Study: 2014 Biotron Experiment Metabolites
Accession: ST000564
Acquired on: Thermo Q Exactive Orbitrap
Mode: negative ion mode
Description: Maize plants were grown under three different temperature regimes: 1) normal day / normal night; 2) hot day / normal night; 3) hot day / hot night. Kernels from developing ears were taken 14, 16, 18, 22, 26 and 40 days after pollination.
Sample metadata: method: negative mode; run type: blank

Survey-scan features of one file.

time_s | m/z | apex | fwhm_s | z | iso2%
16 | 125.0467 | 1.5e4 | 8 | - | -
16 | 116.9860 | 2.2e4 | 23 | - | -
16 | 192.9708 | 2.1e4 | 33 | - | -
16 | 248.8995 | 1.8e4 | 12 | - | -
16 | 214.9339 | 1.5e4 | 7 | - | -
17 | 355.8187 | 1.8e4 | 23 | - | -
17 | 114.9515 | 1.6e4 | 23 | - | -
17 | 328.8935 | 4.0e4 | 32 | - | -
18 | 112.9822 | 3.8e4 | 15 | - | -
18 | 302.8946 | 2.4e4 | 36 | - | -
18 | 238.8916 | 1.2e5 | 39 | - | -
18 | 200.9329 | 9.1e4 | 37 | - | -
18 | 248.9091 | 5.3e4 | 33 | - | -
18 | 208.9373 | 2.0e4 | 8 | - | -
18 | 217.0351 | 1.8e4 | 12 | - | -
19 | 198.9177 | 4.2e4 | 38 | - | -
19 | 260.8731 | 3.9e4 | 39 | - | -
19 | 194.9664 | 2.8e4 | 19 | - | -
20 | 132.9462 | 2.4e4 | 24 | - | -
20 | 254.9408 | 1.7e4 | 16 | - | -
20 | 90.9933 | 3.9e4 | 7 | - | -
20 | 162.9082 | 2.8e4 | 35 | - | -
21 | 440.8876 | 2.7e4 | 32 | - | -
21 | 136.9323 | 2.1e4 | 9 | - | -
21 | 302.8985 | 2.1e4 | 7 | - | -
21 | 316.8959 | 3.4e4 | 32 | - | -
21 | 368.8892 | 3.1e4 | 32 | - | -
22 | 420.9057 | 1.6e4 | 5 | - | -
22 | 90.9807 | 1.5e4 | 3 | - | -
22 | 148.9496 | 1.5e4 | 3 | - | -
22 | 150.9628 | 4.1e4 | 31 | - | -
22 | 160.9125 | 1.9e4 | 18 | - | -
22 | 112.9544 | 1.8e4 | 5 | - | -
22 | 160.8926 | 1.5e4 | 7 | - | -
22 | 327.9056 | 1.5e4 | 11 | - | -
23 | 92.0248 | 1.6e5 | 1 | - | -
23 | 190.9043 | 2.6e4 | 33 | - | -
23 | 226.9272 | 8.7e4 | 37 | - | -
23 | 134.9933 | 2.2e4 | 11 | - | -
23 | 382.9191 | 1.8e4 | 12 | - | -
